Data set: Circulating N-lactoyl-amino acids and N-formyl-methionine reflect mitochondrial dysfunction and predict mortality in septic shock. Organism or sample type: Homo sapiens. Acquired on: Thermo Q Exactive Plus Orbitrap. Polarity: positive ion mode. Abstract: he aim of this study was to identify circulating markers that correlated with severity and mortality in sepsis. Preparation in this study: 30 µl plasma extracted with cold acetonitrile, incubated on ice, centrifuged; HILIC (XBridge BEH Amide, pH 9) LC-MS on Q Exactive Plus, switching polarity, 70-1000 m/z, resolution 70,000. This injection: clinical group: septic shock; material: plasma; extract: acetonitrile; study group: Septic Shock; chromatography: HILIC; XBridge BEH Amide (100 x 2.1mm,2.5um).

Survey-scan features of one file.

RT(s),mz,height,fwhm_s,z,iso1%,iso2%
234,162.076,1.7e5,6,-,-,-
234,323.171,1.7e5,16,-,-,-
234,486.187,1.5e5,6,-,-,-
234,630.384,1.4e5,6,-,-,-
234,545.361,1.3e5,7,-,-,-
234,247.140,1.1e5,6,-,-,-
234,274.165,1.0e5,10,-,-,-
234,263.139,8.9e4,7,-,-,-
234,210.112,7.8e4,6,-,-,-
234,207.076,7.4e4,5,-,-,-
236,186.112,6.4e5,8,1,11,-
236,135.080,5.7e5,5,-,-,-
236,376.269,3.2e5,8,1,24,-
236,326.196,2.9e5,8,1,24,-
236,152.071,1.9e5,7,-,-,-
236,511.283,9.7e4,5,-,-,-
236,106.065,9.6e4,8,-,-,-
236,134.027,8.8e4,6,-,-,-
236,547.187,8.0e4,5,-,-,-
236,172.133,7.5e4,7,-,-,-
236,208.100,7.4e4,7,-,-,-
236,502.285,6.3e4,6,-,-,-
237,151.075,1.1e6,7,1,10,-
237,531.193,7.2e5,6,1,20,-
237,181.086,6.3e5,6,-,-,-
237,122.036,4.9e5,6,-,-,-
237,879.225,4.4e5,7,1,40,-
237,110.036,3.2e5,8,-,-,-
237,264.084,2.8e5,11,-,-,-
237,95.049,2.6e5,8,-,-,-
237,433.145,2.6e5,7,-,-,-
237,238.071,2.5e5,6,-,-,-
237,463.191,2.5e5,7,1,18,-
237,449.176,2.5e5,7,1,33,-
237,901.207,2.3e5,7,1,43,-
237,137.060,2.3e5,7,-,-,-
237,121.065,2.2e5,7,-,-,-
237,386.058,2.1e5,6,-,-,-
237,103.054,1.9e5,6,-,-,-
237,105.070,1.8e5,8,-,-,-
237,75.055,1.6e5,27,-,-,-
237,123.044,1.5e5,7,-,-,-
237,400.124,1.5e5,7,-,-,-
237,543.345,1.5e5,8,-,-,-
237,539.208,1.4e5,5,-,-,-
237,108.788,1.1e5,7,-,-,-
237,438.101,1.1e5,8,-,-,-
237,243.100,9.5e4,6,-,-,-
237,148.052,9.1e4,5,-,-,-
237,141.018,8.9e4,12,-,-,-
237,110.027,8.2e4,9,-,-,-
237,520.056,7.2e4,6,-,-,-
237,517.239,7.0e4,7,-,-,-
237,109.065,5.9e4,6,-,-,-
238,208.118,4.9e5,8,-,-,-
238,416.592,3.0e5,7,2,35,-
238,501.262,2.4e5,7,1,25,-
238,214.138,2.2e5,8,-,-,-
238,162.112,2.0e5,8,-,-,-
238,158.027,2.0e5,6,-,-,-
238,275.106,1.4e5,16,-,-,-
238,290.160,8.7e4,6,-,-,-
238,318.227,7.0e4,7,-,-,-
239,462.098,5.5e5,9,1,18,-
239,505.293,4.2e5,5,1,21,-
239,183.069,3.7e5,9,-,-,-
239,160.133,3.1e5,8,-,-,-
239,509.289,2.7e5,6,-,-,-
239,554.144,2.1e5,7,-,-,-
239,289.164,1.7e5,6,-,-,-
239,403.085,1.5e5,6,-,-,-
239,311.146,1.4e5,5,-,-,-
239,374.254,1.4e5,8,-,-,-
239,541.330,1.2e5,6,-,-,-
239,474.321,1.2e5,6,-,-,-
239,574.351,1.2e5,5,-,-,-
239,478.072,1.1e5,8,-,-,-
239,195.088,7.9e4,7,-,-,-
239,271.154,7.3e4,6,-,-,-
239,457.161,7.0e4,6,-,-,-
239,380.256,5.9e4,22,-,-,-
239,235.133,5.8e4,5,-,-,-
240,476.337,1.1e6,9,1,37,6
240,176.037,5.7e5,6,-,-,-
240,542.289,2.6e5,6,-,-,-
240,525.329,1.9e5,5,-,-,-
240,759.286,1.7e5,13,1,56,-
240,372.057,1.6e5,6,-,-,-
240,104.992,1.2e5,12,-,-,-
240,303.199,1.2e5,9,-,-,-
240,73.076,1.2e5,6,-,-,-
240,252.196,1.0e5,5,-,-,-
240,212.103,9.8e4,7,-,-,-
240,633.254,8.4e4,5,-,-,-
240,579.943,7.9e4,5,-,-,-
240,202.144,6.4e4,5,-,-,-
240,294.082,6.2e4,6,-,-,-
241,244.154,7.4e5,7,1,17,-
241,592.198,6.1e5,6,1,33,-
241,517.330,4.1e5,8,1,37,-
241,242.089,3.3e5,12,-,-,-
241,428.300,3.1e5,6,1,29,-
241,176.128,3.0e5,13,-,-,-
241,205.086,2.7e5,6,-,-,-
241,346.222,1.5e5,11,-,-,-
241,144.982,1.3e5,49,-,-,-
241,172.060,1.2e5,6,-,-,-
241,290.196,8.2e4,9,-,-,-
241,499.247,6.1e4,7,-,-,-
241,538.137,5.5e4,5,-,-,-
243,344.102,5.6e5,7,1,17,-
243,462.196,5.3e5,6,-,-,-
243,507.273,3.6e5,6,-,-,-
243,525.269,2.8e5,5,-,-,-
243,194.102,2.4e5,20,-,-,-
243,175.086,2.1e5,8,-,-,-
243,180.052,2.1e5,7,-,-,-
243,222.079,1.6e5,5,-,-,-
243,115.054,1.5e5,8,-,-,-
243,558.290,1.3e5,5,-,-,-
243,264.123,1.3e5,8,-,-,-
243,97.028,1.1e5,8,-,-,-
243,251.127,1.0e5,5,-,-,-
243,89.071,5.8e4,29,-,-,-
244,747.369,1.2e6,5,1,46,13
244,132.081,7.6e5,5,-,-,-
244,130.065,7.1e5,7,-,-,-
244,409.187,6.9e5,6,1,22,-
244,138.055,4.7e5,8,-,-,-
244,503.278,3.6e5,6,-,-,-
244,206.094,3.5e5,7,-,-,-
244,331.226,3.2e5,5,-,-,-
244,170.060,3.0e5,8,-,-,-
244,157.076,2.8e5,8,-,-,-
244,117.057,2.2e5,8,-,-,-
244,143.073,2.1e5,7,-,-,-
244,285.144,1.7e5,6,-,-,-
244,313.216,1.7e5,5,-,-,-
244,349.237,1.5e5,5,-,-,-
244,467.152,1.5e5,5,-,-,-
244,581.235,1.3e5,6,-,-,-
244,201.065,1.2e5,6,-,-,-
244,93.069,1.1e5,8,-,-,-
244,221.092,1.0e5,8,-,-,-
244,160.076,1.0e5,6,-,-,-
244,142.065,1.0e5,7,-,-,-
244,400.157,7.5e4,7,-,-,-
244,218.092,6.6e4,14,-,-,-
245,144.081,1.2e6,9,1,11,-
245,260.047,1.1e6,5,-,-,-
245,708.358,1.1e6,5,1,40,-
245,257.099,8.8e5,6,1,8,-
245,317.102,8.1e5,5,-,-,-
245,249.061,7.3e5,8,1,9,-
245,513.299,4.3e5,9,-,-,-
245,421.145,4.1e5,6,-,-,-
245,166.098,3.4e5,9,-,-,-
245,297.005,3.4e5,6,-,-,-
245,125.004,3.3e5,6,-,-,-
245,85.028,2.8e5,5,-,-,-
245,183.062,2.7e5,6,-,-,-
245,74.023,2.7e5,6,-,-,-
245,587.243,2.4e5,6,-,-,-
245,456.212,2.2e5,8,-,-,-
245,120.088,2.0e5,7,-,-,-
245,447.139,1.9e5,8,-,-,-
245,195.063,1.9e5,7,-,-,-
245,264.070,1.7e5,8,-,-,-
245,189.067,1.7e5,6,-,-,-
245,120.124,1.4e5,10,-,-,-
245,115.039,1.4e5,8,-,-,-
245,228.087,1.3e5,7,-,-,-
245,515.314,1.1e5,9,-,-,-
245,156.102,8.4e4,7,-,-,-
245,99.066,8.1e4,16,-,-,-
245,314.148,8.0e4,39,-,-,-
245,475.134,6.9e4,14,-,-,-
245,183.102,6.3e4,14,-,-,-
245,135.003,5.7e4,8,-,-,-
246,243.053,1.2e6,8,-,-,-
246,91.054,1.0e6,8,1,7,-
246,74.071,8.9e5,5,-,-,-
246,426.100,5.7e5,6,-,-,-
246,77.038,4.4e5,5,-,-,-
246,758.569,4.1e5,30,1,52,-
246,287.160,3.8e5,12,-,-,-
246,102.046,2.5e5,7,-,-,-
246,569.197,2.2e5,6,-,-,-
246,782.568,2.2e5,29,1,62,-
246,79.054,2.0e5,7,-,-,-
246,147.047,1.9e5,7,-,-,-
246,477.212,1.9e5,18,-,-,-
246,268.104,1.6e5,8,-,-,-
246,119.073,1.6e5,6,-,-,-
246,279.081,1.6e5,9,-,-,-
246,516.273,1.5e5,7,-,-,-
246,397.110,1.4e5,7,-,-,-
246,164.074,1.3e5,7,-,-,-
246,668.398,1.2e5,7,-,-,-
246,307.144,1.1e5,12,-,-,-
246,104.062,1.0e5,7,-,-,-
246,311.123,9.6e4,6,-,-,-
246,345.213,8.8e4,9,-,-,-
246,654.228,5.8e4,12,-,-,-
246,117.113,5.8e4,18,-,-,-
247,94.065,9.7e5,8,1,8,-
247,167.083,9.4e5,8,-,-,-
247,190.086,8.4e5,8,1,17,-
247,455.176,7.0e5,5,-,-,-
247,485.202,6.2e5,5,1,27,-
247,207.112,3.5e5,8,-,-,-
247,198.062,3.4e5,7,-,-,-
247,77.038,3.1e5,7,-,-,-
247,93.070,3.0e5,6,-,-,-
247,158.117,2.0e5,8,-,-,-
247,148.076,2.0e5,7,-,-,-
247,163.086,1.8e5,8,-,-,-
247,810.599,8.7e4,31,-,-,-
247,495.161,7.8e4,18,-,-,-
247,172.119,7.3e4,14,-,-,-
247,170.092,6.2e4,16,-,-,-
248,130.050,9.7e5,6,-,-,-
248,210.050,9.2e5,8,1,13,-
248,136.076,7.0e5,7,-,-,-
248,646.415,6.7e5,6,1,45,14
248,794.467,5.5e5,5,1,41,-
248,275.123,5.4e5,7,1,8,-
248,651.371,4.8e5,6,1,42,-
248,115.075,4.3e5,7,-,-,-
248,472.211,4.2e5,5,-,-,-
248,155.045,3.9e5,6,-,-,-
248,330.166,3.1e5,5,-,-,-
248,160.096,2.7e5,12,-,-,-
248,489.197,2.6e5,5,-,-,-
248,461.155,2.6e5,7,1,20,-
248,851.003,2.5e5,5,1,33,-
248,264.086,2.3e5,5,-,-,-
248,247.048,2.0e5,7,-,-,-
248,534.312,1.9e5,5,-,-,-
248,234.167,1.9e5,7,-,-,-
248,263.102,1.8e5,5,-,-,-
248,174.055,1.7e5,6,-,-,-
248,191.085,1.6e5,7,-,-,-
248,290.134,1.5e5,6,-,-,-
248,475.247,1.5e5,8,-,-,-
248,451.136,1.4e5,10,-,-,-
248,173.081,1.4e5,5,-,-,-
248,786.599,1.4e5,30,-,-,-
248,546.322,1.4e5,5,-,-,-
248,214.143,1.4e5,14,-,-,-
248,257.113,1.3e5,7,-,-,-
248,297.105,1.3e5,6,-,-,-
248,325.077,1.1e5,6,-,-,-
248,673.352,1.1e5,5,-,-,-
248,236.171,9.4e4,7,-,-,-
248,470.095,8.4e4,8,-,-,-
248,203.053,8.3e4,5,-,-,-
248,103.050,6.6e4,29,-,-,-
248,128.045,6.1e4,26,-,-,-
248,110.071,6.1e4,47,-,-,-
250,302.196,6.6e5,7,-,-,-
250,300.180,5.8e5,8,1,15,-
250,154.061,4.8e5,6,-,-,-
250,490.285,3.4e5,5,-,-,-
250,253.056,2.5e5,6,-,-,-
250,760.584,2.3e5,32,1,46,-
250,226.082,1.5e5,8,-,-,-
250,541.263,1.2e5,6,-,-,-
250,514.302,1.2e5,12,-,-,-
250,629.388,1.2e5,7,-,-,-
250,291.031,1.1e5,5,-,-,-
250,664.368,8.0e4,7,-,-,-
250,228.026,7.8e4,5,-,-,-
250,138.013,6.3e4,9,-,-,-
250,333.078,5.9e4,7,-,-,-
251,446.259,4.6e5,6,1,29,-
251,412.207,2.0e5,5,-,-,-
251,154.050,1.1e5,5,-,-,-
251,448.113,1.1e5,15,-,-,-
251,309.142,9.9e4,12,-,-,-
252,268.090,6.0e5,7,-,-,-
252,115.087,4.9e5,4,-,-,-
252,249.090,2.8e5,5,-,-,-
252,223.020,2.5e5,7,-,-,-
252,112.051,1.7e5,8,-,-,-
252,80.948,1.6e5,7,-,-,-
252,244.092,1.4e5,5,-,-,-
252,256.096,9.6e4,6,-,-,-
252,495.146,7.8e4,5,-,-,-
252,176.139,7.5e4,8,-,-,-
252,236.066,6.9e4,5,-,-,-
253,402.233,9.6e5,6,1,18,-
253,815.816,3.9e5,7,-,-,-
253,188.092,3.9e5,6,-,-,-
253,176.066,3.5e5,5,-,-,-
253,549.190,3.5e5,7,1,33,-
253,549.228,3.3e5,6,1,21,-
253,304.211,3.3e5,11,1,20,-
253,183.074,3.2e5,5,-,-,-
253,390.121,2.5e5,8,-,-,-
253,326.146,2.1e5,11,-,-,-
253,161.092,2.1e5,6,-,-,-
253,284.064,1.6e5,7,-,-,-
253,407.188,1.5e5,5,-,-,-
253,857.802,1.5e5,5,-,-,-
253,511.283,1.4e5,8,-,-,-
253,503.165,1.4e5,6,-,-,-
253,341.180,1.3e5,6,-,-,-
253,216.084,1.3e5,6,-,-,-
253,137.071,1.1e5,9,-,-,-
253,787.602,6.6e4,15,-,-,-
253,430.161,6.6e4,7,-,-,-
253,126.022,6.4e4,5,-,-,-
253,620.399,5.6e4,6,-,-,-
254,489.299,7.7e5,7,1,21,-
254,363.162,3.9e5,5,-,-,-
254,146.117,3.8e5,7,-,-,-
254,257.074,3.7e5,5,-,-,-
254,981.950,2.6e5,6,1,34,-
254,237.087,1.9e5,5,-,-,-
254,985.945,1.3e5,6,-,-,-
254,273.048,1.3e5,5,-,-,-
254,170.081,1.2e5,5,-,-,-
254,572.270,9.9e4,7,-,-,-
254,422.253,7.9e4,7,-,-,-
254,361.139,7.9e4,11,-,-,-
254,143.082,7.2e4,26,-,-,-
254,75.031,6.8e4,5,-,-,-
254,150.077,6.1e4,6,-,-,-
254,130.159,5.7e4,20,-,-,-
255,101.105,1.1e5,5,-,-,-
255,184.064,9.2e4,6,-,-,-
255,159.076,5.7e4,24,-,-,-
257,319.136,5.7e5,6,-,-,-
257,173.128,3.5e5,8,-,-,-
257,674.374,2.9e5,6,1,30,-
257,835.914,2.7e5,7,-,-,-
257,705.430,2.3e5,7,1,35,-
257,132.066,1.7e5,7,-,-,-
257,90.055,1.6e5,6,-,-,-
257,132.112,1.5e5,7,-,-,-
257,640.369,1.4e5,6,-,-,-
257,525.153,1.2e5,6,-,-,-
257,97.076,1.1e5,8,-,-,-
257,100.991,1.0e5,5,-,-,-
257,180.102,9.0e4,11,-,-,-
257,891.938,7.7e4,8,-,-,-
257,286.114,7.6e4,9,-,-,-
257,493.257,7.6e4,8,-,-,-
257,266.105,7.0e4,7,-,-,-
257,313.930,5.6e4,6,-,-,-
258,560.306,8.2e5,7,1,30,6
258,580.184,6.7e5,7,1,21,-
258,477.262,4.2e5,8,1,29,-
258,353.219,4.1e5,7,2,40,-
258,178.032,3.5e5,7,-,-,-
258,150.037,3.4e5,7,-,-,-
258,86.427,3.0e5,7,-,-,-
258,313.216,2.0e5,6,-,-,-
258,202.107,1.7e5,8,-,-,-
258,88.430,1.2e5,7,-,-,-
258,367.248,1.0e5,6,-,-,-
258,547.304,1.0e5,8,-,-,-
258,144.294,8.9e4,6,-,-,-
258,403.189,8.9e4,11,-,-,-
258,71.060,8.9e4,5,-,-,-
258,606.347,8.6e4,9,-,-,-
258,109.011,8.5e4,7,-,-,-
258,525.269,7.7e4,5,-,-,-
258,286.060,7.5e4,11,-,-,-
258,173.092,7.1e4,8,-,-,-
258,295.205,6.1e4,7,-,-,-
258,370.063,5.9e4,6,-,-,-
259,275.110,1.2e6,5,-,-,-
259,230.138,7.2e5,7,1,11,-
259,331.226,4.0e5,7,1,19,-
259,192.102,3.3e5,7,-,-,-
259,327.155,2.8e5,7,-,-,-
259,427.207,2.0e5,8,1,22,-
259,162.112,1.6e5,9,-,-,-
259,352.053,1.5e5,7,-,-,-
259,414.053,1.2e5,5,-,-,-
259,581.123,1.2e5,12,-,-,-
259,88.317,1.1e5,5,-,-,-
259,532.116,9.7e4,9,-,-,-
259,288.180,9.2e4,15,-,-,-
259,70.065,8.3e4,19,-,-,-
259,599.167,8.1e4,9,-,-,-
259,277.045,7.5e4,6,-,-,-
259,184.133,7.2e4,7,-,-,-
260,245.077,1.1e6,7,1,13,-
260,629.496,8.9e5,7,2,49,-
260,203.116,4.3e5,9,-,-,-
260,220.129,4.1e5,9,-,-,-
260,209.055,3.9e5,6,-,-,-
260,546.254,3.8e5,7,1,23,25
260,487.283,3.3e5,7,1,30,-
260,126.012,2.7e5,7,-,-,-
260,324.058,2.5e5,7,-,-,-
260,174.124,2.1e5,9,-,-,-
